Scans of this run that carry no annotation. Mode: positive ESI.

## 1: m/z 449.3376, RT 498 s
Product m/z: 449.338,428.837,428.824,420.343,419.372,419.349,419.331,410.386,410.362,410.335,206.062,153.027,59.074,59.063
intensity: 100,4,14,2,6,7,8,4,2,18,5,3,8,33

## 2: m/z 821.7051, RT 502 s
Product m/z: 821.706,762.632,638.648,614.623
intensity: 100,22,8,1

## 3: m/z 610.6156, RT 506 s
Product m/z: 610.614,593.511,592.594,574.604,574.589,369.348,354.382,354.364,274.282,256.263
intensity: 100,3,69,4,7,14,5,5,4,5

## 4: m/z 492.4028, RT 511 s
Product m/z: 475.298,419.253,419.225,363.171,363.158,307.105,279.182,205.120,149.026,102.128
intensity: 49,8,14,24,5,10,4,5,4,100

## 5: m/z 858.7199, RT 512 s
Product m/z: 841.688,823.702,823.676,793.538,696.680,678.668,616.508,602.481,601.466,595.478,569.446,547.482,543.448,184.073
intensity: 12,33,100,8,27,12,12,17,8,12,11,9,8,21

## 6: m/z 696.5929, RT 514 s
Product m/z: 696.598,679.560,661.553,581.536,369.348
intensity: 51,5,6,11,100

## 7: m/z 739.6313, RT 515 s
Product m/z: 739.622,722.572,703.573,370.354,369.351,367.333,282.274,244.211,161.131,147.119,135.119,59.062
intensity: 100,2,3,30,24,2,2,2,2,1,1,4

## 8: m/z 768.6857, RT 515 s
Product m/z: 768.689,750.518,709.522,680.500,640.463,627.545,626.470,604.441,524.380,361.278,311.315,310.307,184.071,88.113
intensity: 100,4,2,4,1,7,3,2,2,7,2,15,5,18

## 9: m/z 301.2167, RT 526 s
Product m/z: 301.213,284.288,284.153,283.185,283.170,242.114,241.036,199.115,188.997,180.976,173.132,143.087,132.931,131.085
intensity: 100,16,8,10,11,7,8,12,11,46,8,11,7,15

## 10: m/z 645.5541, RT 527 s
Product m/z: 645.559,627.651,627.629,610.575,369.349,369.272,367.329,343.314,342.310,263.269,263.254,262.254,173.128,147.117
intensity: 100,2,3,6,19,1,2,1,3,2,6,6,1,1

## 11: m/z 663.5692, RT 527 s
Product m/z: 663.567,661.456,645.638,645.563,607.393,551.332,549.467,495.266,491.462,369.351,367.331,295.226,263.258,262.254
intensity: 100,2,14,12,4,3,4,4,2,17,2,2,2,3

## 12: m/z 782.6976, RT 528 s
Product m/z: 747.608,599.497,537.437,509.410,467.404,369.348,184.072,102.129
intensity: 5,5,11,8,5,5,100,17

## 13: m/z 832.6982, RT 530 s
Product m/z: 832.702,815.681,797.673,773.532,773.491,649.516,603.547,587.490,577.504,559.433,533.398,523.469,397.387,184.070
intensity: 100,23,8,8,14,15,8,8,10,12,8,8,9,21

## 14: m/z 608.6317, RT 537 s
Product m/z: 608.637,590.631,590.583,340.359,286.307,268.300,240.268
intensity: 100,28,2,9,3,22,2

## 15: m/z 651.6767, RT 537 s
Product m/z: 633.637,615.628,265.272,264.269
intensity: 100,9,16,22

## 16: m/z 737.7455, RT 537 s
Product m/z: 737.753,720.609,702.578,684.557,650.646,632.643,579.542,492.405,432.290,264.277,184.069,178.994,88.114,59.064
intensity: 100,3,25,6,8,20,13,6,3,3,3,4,21,3

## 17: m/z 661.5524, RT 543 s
Product m/z: 661.549,626.612,381.313,369.349,360.357,346.334
intensity: 47,100,25,6,5,9

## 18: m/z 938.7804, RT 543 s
Product m/z: 938.769,903.743,647.502,623.504,621.483,601.519,575.502
intensity: 100,100,8,8,5,15,10

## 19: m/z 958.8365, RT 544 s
Product m/z: 941.722,923.762,905.755,667.527,641.510,639.498,637.478,629.550,605.540,604.535,603.533,578.521,577.516,88.112
intensity: 28,100,50,31,54,11,11,13,30,20,21,9,39,34

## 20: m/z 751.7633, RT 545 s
Product m/z: 751.757,733.597,733.563,685.542,664.657,646.653,646.621,625.457,433.344,370.354,370.339,369.349,89.119,88.113
intensity: 100,3,3,13,4,13,5,6,3,7,4,9,4,67

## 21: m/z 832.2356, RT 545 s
Product m/z: 832.243,815.746,815.714,813.705,773.518,649.507,503.113,429.086,415.036,355.068,295.106,281.050,221.082,184.074
intensity: 100,3,3,2,13,2,3,9,3,25,3,11,3,7

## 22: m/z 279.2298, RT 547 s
Product m/z: 279.234,219.092,219.055,205.088,201.047,173.050,171.033,159.033,158.997,149.023,121.028,98.976
intensity: 5,12,18,9,52,8,4,60,40,100,4,95

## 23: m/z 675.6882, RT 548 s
Product m/z: 640.628,360.352
intensity: 100,18

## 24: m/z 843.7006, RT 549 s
Product m/z: 843.713,825.746,825.718,825.576,615.497,601.527,589.483,587.466,565.492,561.482,561.446,549.484,277.216,184.071
intensity: 100,1,1,1,18,2,12,14,1,1,12,15,7,3

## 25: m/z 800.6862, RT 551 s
Product m/z: 800.678,783.651,782.632,740.647,740.616,735.566,715.608,369.341,237.247,185.065,184.073,88.112
intensity: 100,3,1,6,1,3,10,1,1,1,12,7

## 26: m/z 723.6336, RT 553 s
Product m/z: 723.638,711.605,711.570,688.565,640.658,495.299,371.351,370.358,369.359,369.337,367.333,343.225,161.132,59.063
intensity: 100,3,19,4,6,2,2,15,8,2,6,3,4,4

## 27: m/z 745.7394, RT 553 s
Product m/z: 745.745,687.575,370.357,184.071,88.114,88.075
intensity: 83,10,5,5,100,4

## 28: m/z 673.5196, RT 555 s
Product m/z: 638.612,371.358,370.353,369.350,368.334,367.333,305.244,304.234,303.231,161.130,147.117
intensity: 20,62,100,59,4,6,5,8,7,5,5

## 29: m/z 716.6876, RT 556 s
Product m/z: 716.690,460.342,369.350,356.967,317.701,88.111,59.062
intensity: 100,13,46,3,5,3,29

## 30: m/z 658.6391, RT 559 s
Product m/z: 658.644,640.628,360.351
intensity: 40,100,15

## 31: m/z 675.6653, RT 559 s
Product m/z: 675.663,640.628,360.351
intensity: 10,100,14

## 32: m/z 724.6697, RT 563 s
Product m/z: 706.706,563.507,549.491,537.487,535.471,507.441,479.411,467.410,465.393,453.395,451.378,439.377,437.360,425.363
intensity: 18,50,16,28,32,20,47,17,84,25,72,29,18,100

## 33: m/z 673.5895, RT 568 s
Product m/z: 673.591,369.353,367.339,305.244
intensity: 100,88,14,9

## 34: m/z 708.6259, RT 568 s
Product m/z: 708.636,673.594,663.575,369.352,367.334,305.250,295.229,277.216,259.243
intensity: 52,47,4,100,16,4,9,5,5

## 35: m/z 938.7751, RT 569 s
Product m/z: 938.771,921.751,903.743,665.512,639.495,637.480,603.531,577.520,575.500
intensity: 100,89,18,11,19,4,12,17,9

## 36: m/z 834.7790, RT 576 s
Product m/z: 817.693,775.519,603.535,577.519,575.502,561.450,551.504,549.486,547.473,535.337,523.472,521.454,184.073,88.113
intensity: 27,6,35,50,51,7,5,55,24,4,100,14,10,48

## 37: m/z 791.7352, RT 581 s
Product m/z: 774.666,602.522,576.505,574.489,546.459,545.456,518.429,517.420,496.443,495.439,494.429,493.423,492.409,491.410
intensity: 64,45,67,70,78,31,91,50,100,63,75,43,55,28

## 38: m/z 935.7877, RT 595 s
Product m/z: 935.781,918.728,899.715,899.669,877.719,875.678,850.699,653.544,633.592
intensity: 100,3,4,3,3,2,36,2,2

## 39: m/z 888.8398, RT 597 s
Product m/z: 871.738,615.499,603.537,577.518,575.503
intensity: 21,4,4,100,12

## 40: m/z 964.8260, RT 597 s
Product m/z: 964.822,947.765,947.719,691.543,656.499,655.499,653.551,651.548,651.526,577.526,575.503,291.235,102.129,88.114
intensity: 100,6,2,2,2,1,15,3,1,2,8,2,3,7

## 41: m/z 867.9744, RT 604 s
Product m/z: 853.715,799.662,587.475,580.534,579.555,579.521,579.500,578.502,577.541,564.806,563.822,563.789,89.114,88.114
intensity: 41,27,19,98,31,41,34,15,38,37,24,56,31,100

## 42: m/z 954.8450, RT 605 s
Product m/z: 954.835,951.694,937.750,936.836,919.798,847.534,601.490,577.512,430.081,371.114,356.057,355.065,102.128,100.111
intensity: 100,3,3,1,2,2,1,1,1,2,1,1,13,1

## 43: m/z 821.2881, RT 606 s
Product m/z: 604.535,603.533,578.520,577.516,576.505,575.501,550.489,549.485,548.474,547.471,524.474,523.470,522.459,521.455
intensity: 17,10,25,18,88,67,40,31,100,83,76,68,69,63

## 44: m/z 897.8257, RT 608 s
Product m/z: 880.744,862.729,626.519,624.504,623.501,602.520,601.516,600.505,599.501,598.488,597.484,576.505,575.502,550.487
intensity: 75,9,17,38,16,25,12,45,23,28,13,100,59,11

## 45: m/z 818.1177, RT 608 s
Product m/z: 545.446,184.088,184.071
intensity: 43,50,100

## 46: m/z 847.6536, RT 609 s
Product m/z: 845.049,830.728,812.716,604.535,602.520,601.517,576.503,575.500,574.489,573.486,550.488,549.485,548.473,547.470
intensity: 8,46,9,7,86,48,78,48,83,51,100,76,80,57

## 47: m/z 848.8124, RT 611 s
Product m/z: 831.734,603.527,602.522,577.510,576.506,575.495,574.490,573.487,553.509,552.506,551.495,550.491,549.483,548.474
intensity: 34,39,27,55,40,100,70,20,23,23,70,60,62,30

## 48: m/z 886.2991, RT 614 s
Product m/z: 886.297,869.756,869.721,868.842,867.823,613.897,601.522,599.498,589.519,587.500,581.833,565.513,564.508,563.499
intensity: 51,29,11,11,12,17,43,41,100,59,27,19,43,12

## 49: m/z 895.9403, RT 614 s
Product m/z: 878.728,830.680,813.658,639.510,623.507,613.479,579.520,578.520,575.524,551.505,264.262,88.114
intensity: 16,17,15,23,41,16,16,37,20,100,22,28

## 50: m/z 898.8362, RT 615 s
Product m/z: 895.915,881.756,863.747,627.533,625.517,603.530,601.516,599.500,577.517,575.502,339.289,337.273,263.236,261.221
intensity: 6,84,13,5,19,37,100,89,6,18,6,4,7,5

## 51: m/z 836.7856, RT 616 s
Product m/z: 591.528,579.525,577.510,576.508,575.501,565.510,563.496,562.490,561.486,549.479,539.493,538.491,537.485,536.476
intensity: 16,15,86,50,13,16,100,62,18,13,68,67,68,19

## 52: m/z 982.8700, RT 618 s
Product m/z: 982.872,965.735,964.884,947.820,796.742,603.534,601.515,102.129
intensity: 100,2,1,1,1,1,1,20

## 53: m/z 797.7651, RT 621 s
Product m/z: 580.541,552.503,551.503,524.473,523.469,496.440,495.439
intensity: 10,64,17,100,51,22,14

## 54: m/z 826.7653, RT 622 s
Product m/z: 826.763,581.525,580.531,579.526,554.516,553.507,552.500,551.497,550.495,550.477,527.484,526.483,525.477,524.472
intensity: 100,4,8,6,2,14,14,11,4,2,5,7,8,4

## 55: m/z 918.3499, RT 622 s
Product m/z: 918.349,614.896,613.891,612.885
intensity: 100,12,93,10

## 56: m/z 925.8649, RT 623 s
Product m/z: 908.776,890.759,652.537,651.533,628.537,626.521,625.517,604.536,603.534,602.521,578.521,577.518,339.289,313.255
intensity: 98,10,66,27,14,94,47,100,56,13,54,33,12,12

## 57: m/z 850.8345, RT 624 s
Product m/z: 833.743,605.539,604.536,579.524,578.521,577.510,576.506,575.503,553.509,552.506,551.498,550.490,549.483
intensity: 5,8,5,18,14,100,74,22,49,49,44,20,10

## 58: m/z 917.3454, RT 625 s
Product m/z: 917.344,614.894,613.891,612.884,611.879
intensity: 100,9,66,89,14

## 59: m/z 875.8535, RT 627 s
Product m/z: 872.992,858.760,840.750,604.534,603.534,602.521,601.517,578.519,577.516,576.505,575.501,574.491,552.506,263.236
intensity: 7,43,9,19,9,100,66,86,63,90,63,9,9,6

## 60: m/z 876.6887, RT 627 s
Product m/z: 873.988,859.764,841.753,605.539,604.537,603.527,602.522,601.518,579.524,578.521,577.513,576.506,575.501
intensity: 4,24,4,7,6,89,56,16,54,52,100,53,21

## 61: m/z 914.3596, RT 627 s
Product m/z: 613.890,612.886,611.877,610.869,609.864,608.860
intensity: 17,44,79,100,84,8

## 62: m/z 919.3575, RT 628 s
Product m/z: 919.355,615.893,614.894,613.890
intensity: 100,5,61,34

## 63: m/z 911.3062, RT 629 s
Product m/z: 911.308,829.732,829.693,628.512,612.892,611.904,611.874,610.878,609.891,609.865,608.876,608.856,607.855,606.859
intensity: 100,2,3,2,3,2,4,9,2,11,4,10,16,6

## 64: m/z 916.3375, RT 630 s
Product m/z: 916.341,614.895,613.891,612.884,611.879,610.880
intensity: 100,2,13,36,37,3

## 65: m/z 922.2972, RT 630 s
Product m/z: 922.301,919.912,905.748,625.515,625.499,616.894,615.893,614.900,612.874,579.530,578.524,577.532,89.114,88.113
intensity: 100,1,1,2,1,1,2,1,2,1,1,6,1,14

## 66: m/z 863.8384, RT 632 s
Product m/z: 606.554,604.537,592.536,590.520,589.517,578.520,577.518,576.503,575.502,566.520,565.516,564.505,563.500,562.487
intensity: 18,30,16,100,45,57,27,54,22,65,30,100,58,15

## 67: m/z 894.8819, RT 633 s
Product m/z: 578.525,577.516,552.502,551.501,88.113
intensity: 19,12,11,8,100

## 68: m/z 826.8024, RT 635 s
Product m/z: 581.541,580.540,553.509,552.505,551.503,525.476,524.476,523.471
intensity: 15,11,100,90,23,16,18,6

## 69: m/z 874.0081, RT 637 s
Product m/z: 856.776,856.741,855.746,617.647,603.532,600.501,591.477,577.533,576.520,576.495,575.510,575.490,574.579,574.513
intensity: 31,93,84,49,43,100,24,53,45,58,34,48,42,40

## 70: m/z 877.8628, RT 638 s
Product m/z: 875.006,860.777,606.549,604.536,603.532,580.535,579.531,578.519,577.516,576.505,575.502,265.252
intensity: 6,16,8,92,65,40,25,100,78,43,26,5

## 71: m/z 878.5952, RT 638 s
Product m/z: 876.008,861.783,607.555,605.541,604.538,603.535,581.540,580.537,579.525,578.521,577.515,576.507,575.501
intensity: 4,9,4,82,71,22,21,19,100,95,54,21,7

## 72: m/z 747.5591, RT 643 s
Product m/z: 747.557,379.213,369.352,319.194,287.268,261.259,259.238,215.174,203.177,175.145,161.131,147.118,135.121
intensity: 100,10,18,20,1,1,1,1,1,1,3,1,1

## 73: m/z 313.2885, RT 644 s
Product m/z: 313.288,296.156,257.227,243.213,217.193,205.107,205.086,189.160,149.023,133.104,121.103,105.077,95.085,91.056
intensity: 97,8,6,9,9,6,24,5,100,6,7,6,8,73

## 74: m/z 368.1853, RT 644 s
Product m/z: 368.190,351.278,351.237,225.119,175.145,161.133,146.107,145.103,117.072,109.098,101.063,91.056,88.118
intensity: 58,37,100,20,35,76,24,72,29,7,64,25,19

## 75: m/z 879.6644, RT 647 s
Product m/z: 877.010,862.790,606.552,605.548,580.535,579.532,578.520,577.517,552.505,551.503
intensity: 6,8,100,68,93,68,93,68,8,5

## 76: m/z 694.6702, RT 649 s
Product m/z: 579.534,397.383,371.359,370.355,369.351
intensity: 11,7,65,100,46

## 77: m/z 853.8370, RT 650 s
Product m/z: 608.566,580.538,579.536,552.507,551.500
intensity: 5,100,47,60,35

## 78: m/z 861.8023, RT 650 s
Product m/z: 861.794,844.820,605.553,604.533,603.527,602.510,588.564,588.540,579.541,579.518,577.524,574.489,564.563,564.529
intensity: 100,6,21,9,7,5,5,10,13,9,11,6,6,6

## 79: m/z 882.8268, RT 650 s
Product m/z: 882.832,609.572,608.565,607.558,605.543,583.551,582.547,581.538,580.528,579.529,577.524,553.508,552.508,551.498
intensity: 100,19,17,7,2,3,6,9,8,6,1,9,8,2

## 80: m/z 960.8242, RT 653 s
Product m/z: 960.823,943.809,925.787,737.636,673.517,645.520,441.373
intensity: 100,39,8,67,11,6,3

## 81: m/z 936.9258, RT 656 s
Product m/z: 653.551,651.529,637.600,635.613,623.498,606.537,591.568,369.350,88.113
intensity: 9,12,7,6,17,4,5,5,100

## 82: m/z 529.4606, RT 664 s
Product m/z: 529.461,527.763,487.448,259.165,235.171,233.179,231.184,221.129,219.176,217.163,217.151,165.052,149.057,85.104
intensity: 100,2,13,1,11,2,1,1,10,1,1,2,1,1

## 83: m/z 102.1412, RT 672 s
Product m/z: 74.099,60.084,60.048,58.068
intensity: 9,27,100,16

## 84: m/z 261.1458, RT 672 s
Product m/z: 244.158,219.086,160.039,160.006,159.997,159.035,158.997,141.003,140.000,99.981,98.975,88.113
intensity: 22,21,38,22,9,76,44,13,13,28,100,13

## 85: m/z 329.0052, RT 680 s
Product m/z: 329.010,253.021,252.996,250.994,176.987,175.010,174.994,98.984,80.977
intensity: 84,6,38,29,41,4,22,100,5

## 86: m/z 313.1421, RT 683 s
Product m/z: 313.146,269.032,239.073,205.084,149.023,105.029,91.056
intensity: 34,6,6,25,100,5,86

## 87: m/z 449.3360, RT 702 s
Product m/z: 432.245,414.184,389.269,389.010,366.235,84.078,59.063
intensity: 14,5,4,12,11,5,100

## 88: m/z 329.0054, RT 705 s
Product m/z: 329.005,252.997,250.999,176.988,174.992,98.985,80.975
intensity: 87,37,20,21,37,100,5

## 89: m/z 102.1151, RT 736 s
Product m/z: 74.098,60.084,60.047,58.068
intensity: 9,34,100,14

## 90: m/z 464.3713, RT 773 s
Product m/z: 464.368,447.115,431.123,431.090,429.107,429.092,381.212,343.014,341.019,223.067,149.024,147.065,88.112,74.098
intensity: 100,79,4,44,5,12,11,46,17,8,6,4,4,62

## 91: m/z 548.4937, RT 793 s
Product m/z: 531.473,531.338,475.413,419.352,205.122,167.069,163.111,149.059,107.050
intensity: 15,5,100,91,5,20,6,39,20

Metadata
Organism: Homo sapiens
Sample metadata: material: plasma
Project: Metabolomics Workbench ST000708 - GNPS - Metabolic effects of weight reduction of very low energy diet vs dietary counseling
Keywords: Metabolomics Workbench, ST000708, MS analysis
